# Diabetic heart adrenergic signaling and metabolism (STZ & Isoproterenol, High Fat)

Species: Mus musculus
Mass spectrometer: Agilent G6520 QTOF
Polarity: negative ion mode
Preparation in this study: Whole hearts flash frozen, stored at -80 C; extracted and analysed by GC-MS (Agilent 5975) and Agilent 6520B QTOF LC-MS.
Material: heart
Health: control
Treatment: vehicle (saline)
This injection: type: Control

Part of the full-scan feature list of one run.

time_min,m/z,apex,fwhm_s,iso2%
3.70,401.146,1.2e3,9,-
3.70,163.065,1.2e3,14,-
3.70,735.381,1.0e3,19,-
3.70,427.179,8.0e2,10,-
3.70,711.911,8.0e2,29,-
3.71,229.182,4.4e3,16,-
3.71,135.109,3.3e3,17,-
3.71,679.443,3.1e3,11,-
3.71,222.085,1.9e3,57,-
3.71,959.608,1.3e3,29,-
3.71,147.107,1.3e3,14,-
3.71,829.510,1.2e3,19,-
3.71,203.168,8.6e2,12,-
3.71,132.082,8.4e2,24,-
3.73,677.427,4.0e3,11,-
3.73,326.204,3.4e3,9,-
3.73,177.153,1.9e3,19,-
3.73,153.081,1.7e3,17,-
3.73,389.197,1.7e3,9,-
3.73,121.093,1.6e3,13,-
3.73,681.458,1.6e3,12,-
3.73,368.220,1.5e3,14,-
3.73,1159.934,1.5e3,14,-
3.73,253.078,1.0e3,17,-
3.75,511.303,4.0e3,13,-
3.75,175.138,3.8e3,18,-
3.75,325.288,2.1e3,12,-
3.75,351.211,1.5e3,14,-
3.75,313.214,1.5e3,7,-
3.75,1130.738,1.3e3,22,-
3.75,401.152,1.3e3,17,-
3.75,149.124,1.2e3,17,-
3.75,778.513,1.1e3,29,-
3.76,387.186,3.9e3,7,-
3.76,843.495,3.1e3,26,-
3.76,653.428,1.9e3,11,-
3.76,851.528,1.4e3,25,-
3.76,221.141,1.2e3,14,-
3.76,1116.806,1.1e3,6,-
3.76,387.299,9.0e2,15,-
3.76,914.545,8.8e2,19,-
3.76,195.054,8.5e2,11,-
3.76,167.097,8.2e2,16,-
3.78,1119.750,1.0e3,11,-
3.78,1116.799,9.0e2,17,-
3.78,499.343,8.4e2,13,-
3.80,655.445,1.5e3,12,-
3.80,443.126,9.1e2,13,-
3.80,93.064,8.7e2,10,-
3.80,789.500,7.9e2,26,-
3.81,310.135,3.2e3,38,-
3.81,231.199,2.0e3,18,-
3.81,181.107,1.4e3,13,-
3.81,299.234,1.3e3,10,-
3.81,260.232,1.2e3,10,-
3.81,195.058,1.2e3,13,-
3.81,243.048,1.1e3,8,-
3.83,826.491,2.7e3,41,-
3.83,631.443,2.0e3,11,-
3.83,361.290,1.9e3,18,-
3.83,629.428,1.8e3,11,-
3.83,492.315,8.0e2,6,-
3.85,794.484,2.7e3,12,-
3.85,633.459,1.1e3,8,-
3.86,485.289,3.6e3,16,-
3.86,606.436,1.6e3,16,-
3.86,422.214,1.1e3,18,-
3.86,397.316,1.1e3,11,-
3.86,391.259,9.9e2,9,-
3.88,1159.947,1.2e3,6,-
3.88,764.483,1.1e3,25,-
3.90,574.426,4.3e3,24,-
3.90,607.444,2.1e3,13,-
3.90,609.456,1.3e3,5,-
3.90,640.513,9.3e2,7,-
3.91,605.437,3.8e3,18,-
3.91,291.219,3.1e3,14,-
3.91,794.494,2.5e3,12,-
3.91,762.484,1.6e3,20,-
3.91,487.301,1.3e3,12,-
3.91,788.493,1.2e3,6,-
3.91,347.239,1.1e3,9,-
3.93,1138.799,3.0e3,15,45
3.93,945.597,2.4e3,30,-
3.93,378.220,2.0e3,18,-
3.93,349.276,1.7e3,6,-
3.93,493.301,1.1e3,8,-
3.93,849.539,9.9e2,8,-
3.95,844.493,2.0e3,29,-
3.95,611.475,1.4e3,11,-
3.96,489.322,2.3e3,17,-
3.96,869.504,2.3e3,32,-
3.96,481.264,2.0e3,7,-
3.96,134.886,1.5e3,55,-
3.98,1090.799,1.5e3,16,-
4.00,824.525,2.2e3,35,-
4.00,1072.758,1.5e3,20,-
4.00,95.007,1.4e3,43,-
4.01,463.304,3.2e3,16,-
4.01,813.514,2.1e3,33,-
4.01,420.291,1.6e3,15,-
4.01,347.225,1.5e3,8,-
4.03,585.460,4.0e3,15,-
4.03,834.484,3.1e3,26,-
4.03,369.100,1.8e3,54,-
4.03,658.546,1.5e3,28,-
4.03,263.223,1.5e3,17,-
4.03,786.483,1.2e3,19,-
4.05,337.179,4.3e3,14,-
4.05,1066.800,3.9e3,15,77
4.05,271.226,2.8e3,16,-
4.05,616.437,2.4e3,23,-
4.05,1070.768,2.2e3,16,-
4.05,619.455,2.0e3,29,-
4.05,491.291,1.7e3,15,-
4.05,1096.767,1.7e3,18,-
4.05,845.501,1.3e3,32,-
4.05,436.272,1.2e3,5,-
4.05,807.557,1.1e3,16,-
4.06,339.186,4.2e3,7,-
4.06,418.275,3.5e3,15,-
4.06,981.763,3.0e3,11,-
4.06,261.208,2.5e3,14,-
4.06,737.504,2.3e3,20,-
4.06,800.522,2.2e3,33,53
4.06,657.549,1.7e3,28,-
4.06,823.545,1.7e3,38,-
4.06,848.534,1.6e3,35,-
4.06,597.405,1.6e3,12,-
4.06,1098.773,1.5e3,9,-
4.06,682.563,1.4e3,51,-
4.06,333.191,1.3e3,5,-
4.06,587.475,1.2e3,15,-
4.08,1087.772,3.6e3,20,-
4.08,1059.744,1.7e3,18,-
4.08,1083.744,1.5e3,23,-
4.08,443.112,1.4e3,54,-
4.10,778.529,2.6e3,28,-
4.10,218.021,1.6e3,42,-
4.10,1089.786,1.4e3,20,-
4.10,700.503,1.4e3,9,-
4.11,656.548,3.2e3,51,-
4.11,795.487,2.9e3,21,-
4.11,286.260,2.7e3,12,-
4.11,1034.741,2.4e3,17,-
4.11,299.244,2.1e3,18,-
4.11,1106.740,1.4e3,30,-
4.13,557.431,3.6e3,10,-
4.13,806.528,2.4e3,20,-
4.13,1058.739,2.3e3,16,-
4.13,161.035,2.3e3,37,-
4.13,457.264,2.1e3,11,-
4.13,780.523,2.0e3,27,-
4.13,559.445,1.7e3,7,-
4.13,846.571,1.5e3,19,-
4.13,874.513,1.4e3,15,-
4.13,685.369,1.4e3,28,-
4.13,1010.738,1.1e3,6,-
4.15,1036.753,3.4e3,13,-
4.15,852.515,1.9e3,44,51
4.15,1198.174,1.6e3,8,-
4.15,862.521,1.2e3,14,-
4.15,555.412,1.1e3,6,-
4.15,827.496,1.1e3,17,-
4.15,640.514,9.2e2,31,-
4.16,1082.740,1.9e3,18,-
4.16,349.197,1.6e3,9,-
4.16,318.990,1.5e3,39,-
4.16,1042.795,1.4e3,9,-
4.16,335.203,1.4e3,8,-
4.16,533.430,1.4e3,7,-
4.16,901.541,1.0e3,7,-
4.16,130.181,8.0e2,14,-
4.18,433.262,2.1e3,9,-
4.18,828.507,1.3e3,11,-
4.18,154.938,9.8e2,7,-
4.20,322.029,3.1e3,11,-
4.20,467.298,2.5e3,10,-
4.20,851.527,1.5e3,20,-
4.20,897.598,1.3e3,26,-
4.20,219.030,8.4e2,8,-
4.21,1174.176,2.5e3,11,-
4.21,85.023,2.5e3,62,-
4.21,143.025,2.2e3,56,-
4.21,525.267,1.1e3,17,-
4.21,558.270,9.4e2,12,-
4.23,661.367,1.6e3,9,-
4.23,101.017,1.5e3,39,-
4.23,877.542,1.1e3,17,-
4.23,537.295,1.1e3,11,-
4.23,357.258,9.3e2,12,-
4.23,616.433,9.0e2,7,-
4.23,659.361,8.4e2,5,-
4.23,353.314,8.3e2,20,-
4.23,801.493,8.1e2,6,-
4.23,205.184,8.1e2,7,-
4.25,174.019,1.7e3,27,-
4.25,167.026,1.0e3,11,-
4.25,272.100,9.1e2,8,-
4.25,465.284,8.7e2,9,-
